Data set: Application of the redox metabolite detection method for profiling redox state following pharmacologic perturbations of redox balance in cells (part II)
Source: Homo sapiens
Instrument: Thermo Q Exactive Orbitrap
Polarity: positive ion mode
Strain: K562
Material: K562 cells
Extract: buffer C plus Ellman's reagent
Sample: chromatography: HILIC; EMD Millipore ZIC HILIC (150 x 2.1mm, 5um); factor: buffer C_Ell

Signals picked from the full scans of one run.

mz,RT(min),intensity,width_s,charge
179.128,12.58,1.0e5,24,-
383.013,12.62,6.1e4,24,-
230.990,12.62,5.5e4,13,-
993.504,12.62,5.2e4,17,-
193.133,12.62,5.1e4,43,-
424.101,12.66,7.2e5,13,1
189.134,12.66,5.7e5,26,-
446.083,12.66,1.1e5,13,-
270.148,12.66,7.9e4,37,-
828.923,12.66,6.9e4,11,-
166.086,12.66,5.3e4,83,-
236.998,12.69,1.8e5,41,-
406.948,12.69,7.6e4,39,-
161.079,12.69,5.6e4,33,-
236.072,12.69,5.0e4,20,-
320.000,12.73,3.9e5,22,1
828.422,12.73,2.4e5,48,-
278.974,12.73,2.4e5,24,-
384.966,12.73,2.4e5,41,-
304.023,12.73,1.2e5,22,-
216.019,12.73,9.3e4,26,-
638.972,12.73,8.0e4,13,-
220.925,12.73,7.7e4,22,-
154.086,12.73,6.8e4,150,-
72.081,12.73,6.5e4,28,-
353.935,12.73,6.2e4,17,-
291.639,12.73,5.6e4,20,-
440.267,12.73,5.6e4,26,-
123.117,12.73,5.4e4,30,-
538.163,12.73,5.2e4,30,-
529.985,12.73,5.1e4,24,-
225.196,12.73,5.1e4,94,-
144.102,12.76,5.7e5,22,1
181.990,12.76,1.4e5,24,-
296.985,12.76,1.3e5,26,-
176.961,12.76,9.8e4,26,-
458.922,12.76,9.0e4,20,-
345.050,12.76,9.0e4,20,-
284.991,12.76,7.9e4,17,-
360.973,12.76,7.7e4,20,-
259.938,12.76,6.9e4,17,-
245.960,12.76,6.3e4,13,-
235.080,12.76,6.1e4,26,-
169.133,12.76,5.8e4,63,-
679.898,12.76,5.2e4,15,-
300.891,12.76,5.0e4,11,-
142.948,12.80,5.1e5,54,-
206.055,12.80,3.3e5,24,-
442.958,12.80,2.4e5,15,-
376.951,12.80,2.1e5,24,-
477.968,12.80,2.1e5,17,1
499.950,12.80,1.5e5,20,-
262.906,12.80,1.5e5,26,-
884.735,12.80,1.4e5,11,-
436.941,12.80,9.8e4,15,-
398.933,12.80,9.2e4,24,-
316.188,12.80,8.5e4,24,-
483.972,12.80,7.9e4,17,-
406.145,12.80,7.1e4,15,-
203.052,12.80,6.8e4,22,-
322.033,12.80,6.8e4,13,-
578.882,12.80,6.0e4,15,-
464.940,12.84,2.1e5,20,-
175.144,12.84,1.7e5,22,-
363.923,12.84,1.5e5,28,-
183.110,12.84,1.1e5,15,-
244.968,12.84,9.5e4,20,-
529.970,12.84,6.1e4,67,-
455.883,12.84,6.1e4,22,-
112.112,12.84,6.0e4,30,-
454.952,12.84,6.0e4,13,-
356.157,12.84,5.9e4,13,-
198.943,12.84,5.4e4,15,-
417.978,12.84,5.0e4,13,-
413.078,12.84,4.9e4,17,-
239.138,12.87,1.0e6,237,-
234.077,12.87,8.5e5,28,-
160.075,12.87,6.2e5,39,-
130.086,12.87,4.9e5,17,-
988.820,12.87,2.3e5,24,-
243.157,12.87,1.5e5,24,-
383.217,12.87,7.0e4,26,-
193.094,12.87,6.2e4,15,-
306.075,12.87,5.8e4,11,-
988.526,12.91,2.5e5,13,-
988.759,12.91,1.8e5,13,-
177.102,12.91,1.2e5,39,-
988.879,12.91,9.8e4,13,-
319.160,12.91,5.9e4,26,-
884.944,12.91,5.6e4,9,-
933.664,12.95,1.9e5,24,-
934.110,12.95,1.0e5,9,-
261.120,12.95,6.9e4,52,-
290.268,12.95,5.5e4,37,-
933.776,12.98,3.3e5,15,-
988.584,12.98,3.2e5,17,-
988.644,12.98,2.5e5,20,-
884.787,12.98,1.3e5,13,-
476.079,12.98,1.1e5,13,-
392.129,12.98,9.3e4,15,-
422.035,13.02,3.7e5,15,-
933.720,13.02,2.9e5,28,-
625.004,13.02,2.7e5,20,1
933.608,13.02,1.5e5,37,3
884.680,13.02,9.3e4,9,-
598.067,13.05,1.0e6,15,1
603.023,13.05,6.8e5,15,1
581.041,13.05,2.7e5,15,-
933.830,13.05,2.6e5,11,-
988.466,13.05,2.6e5,22,-
621.694,13.05,1.2e5,35,-
285.199,13.05,7.8e4,24,-
932.776,13.05,7.6e4,9,-
618.987,13.05,6.6e4,13,-
212.105,13.05,5.4e4,13,-
166.107,13.05,5.1e4,13,-
563.977,13.09,2.9e5,26,1
933.887,13.09,2.6e5,20,-
561.943,13.09,2.6e5,24,-
545.964,13.09,2.4e5,20,1
988.703,13.09,2.3e5,28,-
567.963,13.09,2.0e5,26,-
933.998,13.09,1.9e5,13,-
212.091,13.09,1.5e5,15,-
621.818,13.09,1.4e5,20,-
444.031,13.09,9.6e4,28,-
308.090,13.09,7.0e4,14,-
428.275,13.09,6.4e4,35,-
431.383,13.09,5.7e4,33,-
257.153,13.09,5.3e4,26,-
139.112,13.09,4.9e4,24,-
545.980,13.13,4.1e5,24,-
583.926,13.13,1.1e5,28,-
586.993,13.13,9.5e4,20,-
621.068,13.13,7.4e4,20,-
681.902,13.13,6.7e4,20,-
455.080,13.16,4.0e5,15,-
643.943,13.16,1.4e5,24,-
152.056,13.16,1.1e5,35,-
988.939,13.16,1.0e5,13,-
203.150,13.16,7.7e4,22,-
562.993,13.16,6.1e4,17,-
665.925,13.16,6.1e4,17,-
477.062,13.20,1.1e5,13,-
585.958,13.20,5.4e4,11,-
487.213,13.24,1.5e5,20,-
137.065,13.24,1.3e5,17,-
177.957,13.24,6.6e4,26,-
238.180,13.24,6.1e4,122,-
612.838,13.27,2.4e5,9,-
325.160,13.27,2.1e5,17,-
884.786,13.27,6.7e4,9,-
113.107,13.27,6.2e4,20,-
139.018,13.27,5.9e4,44,-
358.233,13.27,5.5e4,31,-
448.363,13.27,5.3e4,28,-
612.765,13.31,1.8e5,11,-
779.882,13.31,1.5e5,20,-
612.908,13.31,8.8e4,11,-
218.984,13.31,8.3e4,31,-
217.950,13.31,6.1e4,15,-
212.105,13.31,5.4e4,13,-
220.925,13.31,5.3e4,22,-
186.912,13.31,5.0e4,13,-
779.791,13.35,3.0e5,35,-
177.127,13.35,2.0e5,239,-
128.953,13.35,1.8e5,24,-
164.930,13.35,1.7e5,26,-
137.075,13.35,1.2e5,17,-
988.468,13.35,9.2e4,15,-
203.006,13.35,6.7e4,22,-
779.242,13.35,6.5e4,13,-
268.103,13.35,5.5e4,31,-
162.929,13.35,4.9e4,13,-
714.391,13.38,2.0e5,17,-
255.097,13.38,9.2e4,41,-
779.517,13.42,3.4e5,44,-
137.076,13.42,1.6e5,26,-
220.133,13.42,6.7e4,46,-
278.202,13.42,5.3e4,87,-
172.133,13.42,5.2e4,15,-
137.028,13.42,5.0e4,13,-
137.065,13.45,1.8e5,22,-
138.068,13.45,1.8e5,35,-
137.066,13.45,1.6e5,15,-
612.694,13.45,1.6e5,11,-
857.267,13.45,1.0e5,41,-
884.577,13.45,8.9e4,9,-
952.519,13.45,8.7e4,22,-
147.162,13.45,8.6e4,15,-
130.142,13.45,7.1e4,44,-
209.075,13.45,5.8e4,9,-
127.061,13.45,5.3e4,26,-
714.641,13.49,8.4e5,39,-
714.558,13.49,7.8e5,42,-
659.824,13.49,4.0e5,22,-
779.608,13.49,3.8e5,42,-
779.700,13.49,3.3e5,31,-
289.053,13.49,3.3e5,24,-
189.134,13.49,2.0e5,22,-
